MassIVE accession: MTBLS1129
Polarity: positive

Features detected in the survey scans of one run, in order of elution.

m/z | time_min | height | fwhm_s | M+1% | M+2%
168.022 | 0.30 | 8.8e3 | 2 | - | -
195.084 | 0.30 | 8.3e3 | 2 | - | -
145.007 | 0.30 | 7.8e3 | 1 | - | -
218.584 | 0.30 | 5.9e3 | 2 | - | -
159.557 | 0.30 | 5.7e3 | 2 | - | -
186.033 | 0.30 | 5.5e3 | 2 | - | -
245.231 | 0.30 | 4.7e3 | 2 | - | -
151.033 | 0.31 | 3.5e4 | 2 | 15 | 14
82.012 | 0.31 | 3.5e4 | 2 | - | -
225.988 | 0.31 | 2.2e4 | 1 | - | -
169.043 | 0.31 | 2.1e4 | 1 | - | -
239.966 | 0.31 | 2.0e4 | 2 | - | -
198.938 | 0.31 | 2.0e4 | 2 | - | -
341.193 | 0.31 | 1.7e4 | 2 | - | -
146.027 | 0.31 | 1.6e4 | 2 | - | -
262.007 | 0.31 | 1.3e4 | 1 | - | -
261.008 | 0.31 | 1.3e4 | 1 | - | -
210.594 | 0.31 | 1.1e4 | 2 | - | -
182.091 | 0.31 | 1.0e4 | 2 | - | -
126.995 | 0.31 | 1.0e4 | 1 | - | -
168.563 | 0.31 | 9.2e3 | 2 | - | -
206.620 | 0.31 | 9.1e3 | 1 | - | -
323.090 | 0.31 | 9.0e3 | 2 | - | -
300.073 | 0.31 | 7.5e3 | 1 | - | -
163.104 | 0.31 | 7.1e3 | 1 | - | -
244.162 | 0.31 | 6.8e3 | 1 | - | -
73.530 | 0.31 | 6.7e3 | 2 | - | -
182.589 | 0.31 | 6.2e3 | 2 | - | -
200.970 | 0.31 | 6.1e3 | 1 | - | -
142.590 | 0.31 | 5.5e3 | 2 | - | -
186.631 | 0.31 | 5.1e3 | 2 | - | -
239.032 | 0.31 | 5.0e3 | 2 | - | -
161.090 | 0.31 | 5.0e3 | 2 | - | -
83.012 | 0.31 | 4.8e3 | 1 | - | -
204.131 | 0.31 | 2.7e4 | 2 | - | -
398.214 | 0.31 | 1.6e4 | 2 | - | -
213.096 | 0.31 | 1.3e4 | 2 | - | -
234.141 | 0.31 | 9.4e3 | 2 | - | -
372.261 | 0.31 | 7.4e3 | 1 | 20 | -
84.078 | 0.32 | 3.7e4 | 1 | - | -
299.040 | 0.32 | 1.2e4 | 1 | - | -
309.166 | 0.32 | 8.6e3 | 2 | - | -
169.093 | 0.32 | 2.8e4 | 1 | - | -
404.995 | 0.32 | 2.7e4 | 1 | - | -
272.943 | 0.32 | 1.5e4 | 1 | - | -
305.055 | 0.32 | 1.5e4 | 1 | - | -
321.034 | 0.32 | 1.5e4 | 1 | - | -
359.164 | 0.32 | 1.4e4 | 1 | - | -
472.983 | 0.32 | 8.1e3 | 1 | - | -
592.979 | 0.32 | 8.0e3 | 1 | - | -
408.916 | 0.32 | 7.5e3 | 1 | - | -
356.904 | 0.32 | 5.2e3 | 2 | - | -
288.920 | 0.33 | 3.5e4 | 1 | - | -
479.002 | 0.33 | 3.5e4 | 2 | - | -
304.894 | 0.33 | 2.9e4 | 1 | - | -
463.025 | 0.33 | 2.1e4 | 1 | - | -
614.980 | 0.33 | 2.0e4 | 2 | - | -
320.869 | 0.33 | 1.7e4 | 2 | - | -
275.036 | 0.33 | 1.5e4 | 1 | - | -
682.966 | 0.33 | 1.5e4 | 1 | - | -
424.895 | 0.33 | 1.5e4 | 1 | - | -
540.971 | 0.33 | 1.4e4 | 1 | - | -
440.868 | 0.33 | 1.3e4 | 2 | - | -
178.056 | 0.33 | 1.2e4 | 3 | - | -
599.004 | 0.33 | 1.1e4 | 1 | - | -
750.953 | 0.33 | 9.2e3 | 1 | - | -
420.970 | 0.33 | 9.1e3 | 1 | - | -
818.947 | 0.33 | 8.9e3 | 1 | - | -
663.066 | 0.33 | 8.6e3 | 1 | - | -
375.137 | 0.33 | 8.6e3 | 1 | - | -
291.012 | 0.33 | 8.2e3 | 1 | - | -
189.157 | 0.33 | 8.1e3 | 1 | - | -
508.859 | 0.33 | 7.1e3 | 2 | - | -
644.834 | 0.33 | 7.1e3 | 1 | - | -
456.842 | 0.33 | 7.0e3 | 1 | - | -
492.880 | 0.33 | 6.9e3 | 2 | - | -
902.904 | 0.33 | 6.9e3 | 2 | - | -
576.844 | 0.33 | 6.1e3 | 1 | - | -
628.861 | 0.33 | 5.4e3 | 1 | - | -
362.925 | 0.33 | 3.7e4 | 1 | - | -
410.849 | 0.33 | 3.5e4 | 1 | - | -
546.826 | 0.33 | 3.3e4 | 1 | - | -
718.841 | 0.33 | 3.2e4 | 1 | - | -
650.851 | 0.33 | 3.1e4 | 1 | - | -
614.811 | 0.33 | 3.0e4 | 1 | - | -
750.787 | 0.33 | 2.8e4 | 1 | - | -
106.948 | 0.33 | 2.7e4 | 1 | - | -
494.976 | 0.33 | 2.5e4 | 2 | - | -
326.885 | 0.33 | 2.5e4 | 1 | - | -
682.797 | 0.33 | 2.4e4 | 1 | - | -
786.828 | 0.33 | 2.0e4 | 1 | - | -
498.902 | 0.33 | 1.9e4 | 1 | - | -
578.937 | 0.33 | 1.9e4 | 1 | - | -
260.895 | 0.33 | 1.8e4 | 1 | - | -
310.911 | 0.33 | 1.8e4 | 1 | - | -
566.892 | 0.33 | 1.7e4 | 1 | - | -
355.057 | 0.33 | 1.7e4 | 2 | - | -
886.764 | 0.33 | 1.6e4 | 1 | - | -
630.951 | 0.33 | 1.6e4 | 1 | - | -
854.816 | 0.33 | 1.5e4 | 1 | - | -
351.987 | 0.33 | 1.4e4 | 1 | - | -
574.994 | 0.33 | 1.4e4 | 1 | - | -
124.919 | 0.33 | 1.1e4 | 1 | - | -
90.974 | 0.33 | 1.1e4 | 2 | - | -
702.868 | 0.33 | 1.0e4 | 1 | - | -
766.929 | 0.33 | 9.4e3 | 1 | - | -
336.014 | 0.33 | 8.9e3 | 1 | - | -
448.887 | 0.33 | 7.8e3 | 1 | - | -
646.922 | 0.33 | 7.6e3 | 1 | - | -
600.840 | 0.33 | 7.4e3 | 1 | - | -
571.926 | 0.33 | 7.1e3 | 1 | - | -
188.174 | 0.33 | 5.3e3 | 2 | - | -
371.032 | 0.34 | 2.9e4 | 2 | - | -
197.099 | 0.34 | 1.9e4 | 2 | - | -
387.005 | 0.34 | 1.9e4 | 1 | - | -
231.985 | 0.34 | 1.7e4 | 2 | - | -
179.089 | 0.34 | 1.4e4 | 2 | - | -
590.971 | 0.34 | 1.1e4 | 1 | - | -
165.984 | 0.34 | 2.1e4 | 1 | - | -
192.997 | 0.34 | 1.9e4 | 1 | - | -
213.073 | 0.34 | 1.5e4 | 1 | - | -
301.960 | 0.34 | 1.4e4 | 1 | - | -
239.918 | 0.34 | 1.4e4 | 1 | - | -
150.009 | 0.34 | 1.3e4 | 1 | - | -
158.090 | 0.35 | 3.6e4 | 1 | - | -
180.900 | 0.35 | 1.7e4 | 2 | - | -
177.022 | 0.35 | 1.6e4 | 1 | - | -
196.875 | 0.35 | 9.5e3 | 2 | - | -
262.140 | 0.35 | 6.8e3 | 3 | - | -
169.983 | 0.35 | 2.2e4 | 1 | - | -
164.927 | 0.35 | 1.5e4 | 2 | - | -
169.057 | 0.35 | 1.4e4 | 1 | - | -
333.174 | 0.35 | 1.3e4 | 2 | - | -
151.046 | 0.35 | 1.3e4 | 1 | - | -
304.161 | 0.35 | 1.3e4 | 1 | - | -
353.051 | 0.35 | 1.1e4 | 1 | - | -
189.131 | 0.35 | 7.6e3 | 1 | - | -
157.106 | 0.35 | 7.6e3 | 2 | - | -
185.957 | 0.35 | 7.6e3 | 2 | - | -
155.040 | 0.35 | 7.4e3 | 2 | - | -
452.942 | 0.35 | 4.8e3 | 2 | - | -
84.042 | 0.36 | 2.0e4 | 1 | - | -
283.017 | 0.36 | 1.8e4 | 3 | - | -
291.128 | 0.36 | 1.4e4 | 2 | - | -
192.022 | 0.36 | 1.2e4 | 2 | - | -
152.030 | 0.36 | 1.1e4 | 2 | - | -
326.012 | 0.36 | 1.0e4 | 1 | - | -
304.998 | 0.36 | 7.7e3 | 2 | - | -
289.941 | 0.36 | 5.7e3 | 2 | - | -
290.961 | 0.36 | 5.0e3 | 2 | - | -
159.074 | 0.36 | 2.3e4 | 2 | - | -
241.029 | 0.36 | 2.0e4 | 2 | - | -
381.078 | 0.36 | 1.7e4 | 2 | 19 | -
102.052 | 0.36 | 7.9e3 | 1 | - | -
276.154 | 0.36 | 6.6e3 | 2 | - | -
235.018 | 0.36 | 6.2e3 | 2 | - | -
221.184 | 0.37 | 9.0e3 | 2 | - | -
97.026 | 0.37 | 6.6e3 | 2 | - | -
414.971 | 0.37 | 5.0e3 | 3 | - | -
287.242 | 0.37 | 1.9e4 | 1 | - | -
114.063 | 0.37 | 1.4e4 | 2 | - | -
292.103 | 0.37 | 1.1e4 | 2 | - | -
112.997 | 0.37 | 7.6e3 | 2 | - | -
136.045 | 0.37 | 5.6e3 | 1 | - | -
332.093 | 0.38 | 2.6e4 | 2 | - | -
465.049 | 0.38 | 2.3e4 | 2 | 12 | 17
274.090 | 0.38 | 1.7e4 | 2 | - | -
298.052 | 0.38 | 1.1e4 | 3 | - | -
471.059 | 0.38 | 9.4e3 | 1 | - | -
487.029 | 0.38 | 7.8e3 | 3 | - | -
102.089 | 0.38 | 1.9e4 | 1 | - | -
705.189 | 0.38 | 1.4e4 | 2 | 27 | 16
228.975 | 0.38 | 6.1e3 | 2 | - | -
382.205 | 0.39 | 1.8e4 | 2 | - | -
539.245 | 0.39 | 1.5e4 | 1 | 23 | -
345.213 | 0.39 | 1.4e4 | 2 | - | -
247.041 | 0.39 | 1.3e4 | 2 | - | -
430.231 | 0.39 | 9.2e3 | 3 | 35 | -
398.178 | 0.39 | 8.7e3 | 2 | 28 | -
324.055 | 0.39 | 7.9e3 | 2 | - | -
397.219 | 0.39 | 6.9e3 | 1 | - | -
276.116 | 0.39 | 6.8e3 | 2 | - | -
273.004 | 0.39 | 6.6e3 | 2 | - | -
343.204 | 0.39 | 6.4e3 | 2 | - | -
163.587 | 0.39 | 6.2e3 | 2 | - | -
851.262 | 0.39 | 6.0e3 | 2 | - | -
371.058 | 0.39 | 5.5e3 | 2 | - | -
363.184 | 0.39 | 5.0e3 | 2 | - | -
546.302 | 0.39 | 4.9e3 | 2 | - | -
373.218 | 0.39 | 4.7e3 | 1 | - | -
416.232 | 0.39 | 4.7e3 | 3 | - | -
348.068 | 0.40 | 1.7e4 | 2 | - | -
125.068 | 0.40 | 1.7e4 | 2 | - | -
170.072 | 0.40 | 1.6e4 | 2 | - | -
176.123 | 0.40 | 1.5e4 | 3 | - | -
112.048 | 0.40 | 1.5e4 | 2 | - | -
188.127 | 0.40 | 1.3e4 | 1 | - | -
319.139 | 0.40 | 1.2e4 | 1 | - | -
217.116 | 0.40 | 1.0e4 | 2 | - | -
187.106 | 0.40 | 9.6e3 | 2 | - | -
383.202 | 0.40 | 9.1e3 | 1 | - | -
147.111 | 0.40 | 6.9e3 | 6 | - | -
294.833 | 0.40 | 5.9e3 | 2 | 43 | -
299.083 | 0.40 | 5.3e3 | 2 | - | -
375.222 | 0.40 | 5.2e3 | 2 | - | -
405.197 | 0.40 | 4.8e3 | 2 | - | -
173.089 | 0.40 | 4.8e3 | 2 | - | -
246.180 | 0.40 | 1.3e4 | 3 | - | -
174.147 | 0.40 | 1.2e4 | 2 | - | -
146.023 | 0.41 | 6.4e3 | 2 | - | -
262.130 | 0.42 | 1.0e4 | 3 | - | -
172.954 | 0.42 | 5.8e3 | 4 | - | -
131.927 | 0.42 | 4.9e3 | 11 | - | -
265.023 | 0.43 | 1.8e4 | 3 | - | -
161.977 | 0.43 | 7.6e3 | 7 | - | -
136.929 | 0.43 | 2.3e4 | 9 | - | -
265.020 | 0.43 | 1.9e4 | 9 | - | -
193.928 | 0.43 | 7.4e3 | 9 | - | -
236.070 | 0.44 | 2.2e4 | 9 | - | -
218.148 | 0.44 | 8.5e3 | 6 | - | -
130.524 | 0.44 | 6.3e3 | 8 | - | -
249.046 | 0.44 | 4.8e3 | 9 | - | -
185.112 | 0.44 | 4.8e3 | 5 | - | -
218.980 | 0.45 | 1.1e4 | 5 | - | -
195.965 | 0.45 | 1.8e4 | 9 | - | -
169.033 | 0.46 | 9.4e3 | 5 | - | -
139.529 | 0.46 | 5.3e3 | 8 | - | -
215.089 | 0.48 | 5.4e3 | 4 | - | -
128.949 | 0.48 | 1.8e4 | 8 | - | -
142.974 | 0.49 | 8.0e3 | 7 | - | -
167.011 | 0.49 | 6.3e3 | 7 | - | -
123.037 | 0.49 | 5.8e3 | 6 | - | -
159.967 | 0.51 | 7.0e3 | 5 | - | -
160.984 | 0.51 | 5.1e3 | 5 | - | -
110.007 | 0.52 | 2.3e4 | 7 | - | -
88.950 | 0.52 | 2.7e4 | 2 | - | -
273.954 | 0.52 | 1.6e4 | 2 | - | -
151.033 | 0.52 | 9.7e3 | 5 | - | -
280.093 | 0.52 | 8.2e3 | 2 | - | -
277.103 | 0.53 | 1.7e4 | 4 | - | -
125.069 | 0.53 | 1.4e4 | 3 | - | -
202.037 | 0.53 | 1.6e4 | 2 | - | -
319.139 | 0.53 | 5.9e3 | 2 | - | -
258.943 | 0.53 | 5.1e3 | 2 | - | -
130.086 | 0.54 | 9.3e3 | 3 | - | -
267.059 | 0.54 | 4.7e3 | 2 | - | -
113.035 | 0.54 | 2.7e4 | 1 | - | -
112.050 | 0.54 | 2.4e4 | 2 | - | -
361.185 | 0.54 | 2.2e4 | 1 | 15 | -
517.260 | 0.54 | 2.1e4 | 2 | - | -
324.057 | 0.54 | 9.4e3 | 2 | - | -
174.148 | 0.54 | 7.9e3 | 2 | - | -
184.073 | 0.54 | 7.7e3 | 5 | - | -
484.112 | 0.54 | 6.9e3 | 2 | 20 | -
186.111 | 0.54 | 6.5e3 | 2 | - | -
430.228 | 0.54 | 6.5e3 | 2 | - | -
346.036 | 0.54 | 5.8e3 | 2 | - | -
262.130 | 0.55 | 3.4e4 | 2 | - | -
188.023 | 0.55 | 3.1e4 | 3 | - | -
237.027 | 0.55 | 3.0e4 | 2 | - | -
152.003 | 0.55 | 2.8e4 | 2 | 6 | -
248.062 | 0.55 | 2.6e4 | 2 | - | -
170.012 | 0.55 | 2.5e4 | 3 | - | -
201.007 | 0.55 | 2.4e4 | 2 | - | -
110.975 | 0.55 | 2.3e4 | 2 | - | -
226.961 | 0.55 | 2.1e4 | 2 | - | -
252.988 | 0.55 | 1.7e4 | 3 | - | -
136.023 | 0.55 | 1.6e4 | 2 | - | -
309.049 | 0.55 | 1.5e4 | 2 | - | -
119.019 | 0.55 | 9.8e3 | 2 | - | -
154.034 | 0.55 | 8.1e3 | 3 | - | -
375.008 | 0.55 | 7.9e3 | 2 | - | -
393.003 | 0.55 | 7.0e3 | 3 | - | -
139.018 | 0.55 | 6.2e3 | 3 | - | -
387.045 | 0.55 | 5.8e3 | 2 | - | -
316.987 | 0.55 | 5.6e3 | 3 | - | -
226.080 | 0.55 | 5.0e3 | 1 | - | -
113.964 | 0.56 | 3.2e4 | 203 | 7 | 5
297.014 | 0.56 | 2.6e4 | 2 | - | -
346.996 | 0.56 | 2.0e4 | 2 | - | -
265.026 | 0.56 | 1.7e4 | 2 | - | -
315.024 | 0.56 | 9.5e3 | 3 | - | -
424.993 | 0.56 | 8.0e3 | 2 | - | -
343.018 | 0.56 | 6.7e3 | 2 | - | -
167.509 | 0.56 | 6.1e3 | 3 | - | -
206.032 | 0.56 | 6.0e3 | 2 | - | -
183.007 | 0.56 | 5.8e3 | 2 | - | -
387.050 | 0.56 | 5.6e3 | 2 | - | -
270.996 | 0.56 | 4.9e3 | 2 | - | -
304.954 | 0.56 | 4.7e3 | 2 | - | -
302.969 | 0.56 | 1.0e4 | 3 | - | -
158.505 | 0.56 | 7.0e3 | 3 | - | -
148.043 | 0.57 | 1.3e4 | 3 | - | -
231.138 | 0.57 | 1.5e4 | 3 | 23 | -
461.270 | 0.58 | 1.8e4 | 2 | 23 | -
360.222 | 0.58 | 8.2e3 | 3 | - | -
135.028 | 0.58 | 6.1e3 | 2 | - | -
324.043 | 0.59 | 1.1e4 | 2 | 17 | -
193.002 | 0.59 | 1.6e4 | 4 | - | -
272.967 | 0.59 | 1.2e4 | 3 | - | -
205.020 | 0.60 | 1.6e4 | 2 | 25 | 16
295.065 | 0.60 | 1.0e4 | 3 | - | -
357.035 | 0.60 | 9.1e3 | 3 | - | -
374.026 | 0.60 | 8.5e3 | 2 | - | -
408.996 | 0.60 | 6.1e3 | 3 | - | -
108.513 | 0.60 | 5.7e3 | 3 | - | -
311.032 | 0.60 | 5.4e3 | 2 | - | -
120.019 | 0.60 | 5.1e3 | 3 | - | -
237.989 | 0.60 | 2.0e4 | 3 | - | -
117.519 | 0.60 | 8.2e3 | 3 | - | -
239.009 | 0.61 | 5.1e3 | 3 | - | -
128.951 | 0.63 | 2.0e4 | 325 | - | -
218.980 | 0.63 | 5.2e3 | 7 | - | -
229.152 | 0.64 | 7.7e3 | 5 | - | -
273.951 | 0.64 | 4.7e3 | 3 | - | -
282.119 | 0.66 | 1.1e4 | 3 | - | -
294.831 | 0.67 | 1.1e4 | 3 | 51 | -
236.992 | 0.68 | 3.5e4 | 4 | - | -
136.014 | 0.68 | 2.3e4 | 3 | - | -
158.154 | 0.68 | 1.4e4 | 4 | - | -
250.093 | 0.68 | 6.2e3 | 5 | - | -
223.029 | 0.68 | 5.8e3 | 3 | - | -
273.038 | 0.68 | 5.7e3 | 3 | - | -
221.014 | 0.68 | 4.8e3 | 3 | 23 | -
202.518 | 0.68 | 4.8e3 | 4 | - | -
130.050 | 0.68 | 1.9e4 | 3 | - | -
125.516 | 0.68 | 5.3e3 | 3 | - | -
278.024 | 0.68 | 4.9e3 | 3 | - | -
290.133 | 0.69 | 8.8e3 | 4 | 17 | -
232.013 | 0.69 | 8.3e3 | 4 | - | -
223.032 | 0.69 | 6.6e3 | 3 | - | -
255.006 | 0.69 | 6.6e3 | 4 | - | -
278.020 | 0.69 | 5.4e3 | 3 | - | -
167.995 | 0.69 | 5.0e3 | 3 | - | -
248.149 | 0.70 | 8.8e3 | 6 | - | -
310.176 | 0.71 | 6.0e3 | 4 | 17 | -
130.966 | 0.72 | 1.7e4 | 80 | - | -
185.023 | 0.74 | 4.7e3 | 8 | - | -
141.958 | 0.75 | 3.3e4 | 88 | - | -
203.035 | 0.76 | 6.6e3 | 5 | - | -
290.945 | 0.76 | 5.0e3 | 8 | - | -
154.989 | 0.77 | 6.6e3 | 26 | - | -
257.975 | 0.79 | 5.1e3 | 11 | - | -
206.048 | 0.79 | 1.7e4 | 5 | - | -
318.165 | 0.81 | 1.3e4 | 6 | 17 | -
118.122 | 0.81 | 6.9e3 | 14 | - | -
159.026 | 0.81 | 6.6e3 | 7 | - | -
380.995 | 0.81 | 6.0e3 | 3 | - | -
171.534 | 0.82 | 1.8e4 | 6 | 13 | -
210.017 | 0.82 | 6.3e3 | 5 | - | -
181.026 | 0.82 | 5.9e3 | 4 | - | -
412.978 | 0.82 | 4.8e3 | 7 | - | -
203.007 | 0.82 | 1.4e4 | 4 | - | -
261.057 | 0.83 | 1.3e4 | 6 | - | -
313.051 | 0.83 | 1.2e4 | 6 | - | -
347.037 | 0.83 | 7.2e3 | 7 | - | -
380.992 | 0.83 | 5.7e3 | 4 | - | -
196.986 | 0.83 | 5.3e3 | 6 | - | -
162.530 | 0.83 | 1.3e4 | 6 | 17 | -
346.019 | 0.83 | 8.4e3 | 7 | - | -
113.034 | 0.84 | 2.4e4 | 6 | - | -
192.007 | 0.84 | 8.1e3 | 6 | - | -
270.161 | 0.84 | 7.4e3 | 4 | - | -
464.098 | 0.85 | 9.9e3 | 3 | - | -
250.054 | 0.85 | 5.0e3 | 3 | - | -
283.024 | 0.86 | 1.3e4 | 4 | - | -
118.064 | 0.86 | 1.2e4 | 4 | - | -
204.061 | 0.86 | 1.4e4 | 4 | - | -
317.996 | 0.86 | 1.0e4 | 4 | 15 | -
401.101 | 0.86 | 9.9e3 | 2 | - | -
121.064 | 0.86 | 9.6e3 | 4 | - | -
349.983 | 0.86 | 5.1e3 | 4 | - | -
250.057 | 0.87 | 5.0e3 | 3 | - | -
248.149 | 0.88 | 1.3e4 | 8 | 13 | -
324.075 | 0.89 | 5.0e3 | 2 | 17 | -
236.073 | 0.90 | 2.1e4 | 4 | - | -
344.058 | 0.90 | 6.2e3 | 6 | - | -
272.960 | 0.90 | 1.0e4 | 4 | - | -
247.048 | 0.91 | 1.8e4 | 3 | - | -
173.029 | 0.91 | 1.5e4 | 4 | 21 | -
202.038 | 0.91 | 7.7e3 | 4 | - | -
331.001 | 0.91 | 7.1e3 | 2 | - | -
322.075 | 0.91 | 5.3e3 | 5 | - | -
389.042 | 0.91 | 5.2e3 | 2 | - | -
132.102 | 0.92 | 2.2e4 | 3 | 8 | -
203.030 | 0.92 | 9.5e3 | 3 | - | -
330.997 | 0.92 | 6.7e3 | 2 | - | -
86.096 | 0.92 | 2.3e4 | 3 | - | -
240.972 | 0.92 | 7.7e3 | 4 | - | -
205.997 | 0.92 | 6.1e3 | 4 | - | -
205.063 | 0.93 | 1.3e4 | 4 | - | -
236.070 | 0.94 | 2.2e4 | 24 | - | -
218.151 | 0.95 | 8.1e3 | 29 | - | -
302.154 | 0.95 | 5.8e3 | 4 | 34 | -
118.122 | 0.96 | 5.8e3 | 3 | - | -
255.945 | 0.96 | 5.7e3 | 8 | - | -
220.023 | 0.96 | 4.9e3 | 4 | - | -
273.955 | 0.96 | 9.8e3 | 4 | - | -
290.946 | 0.96 | 6.0e3 | 4 | - | -
176.037 | 0.97 | 9.2e3 | 3 | - | -
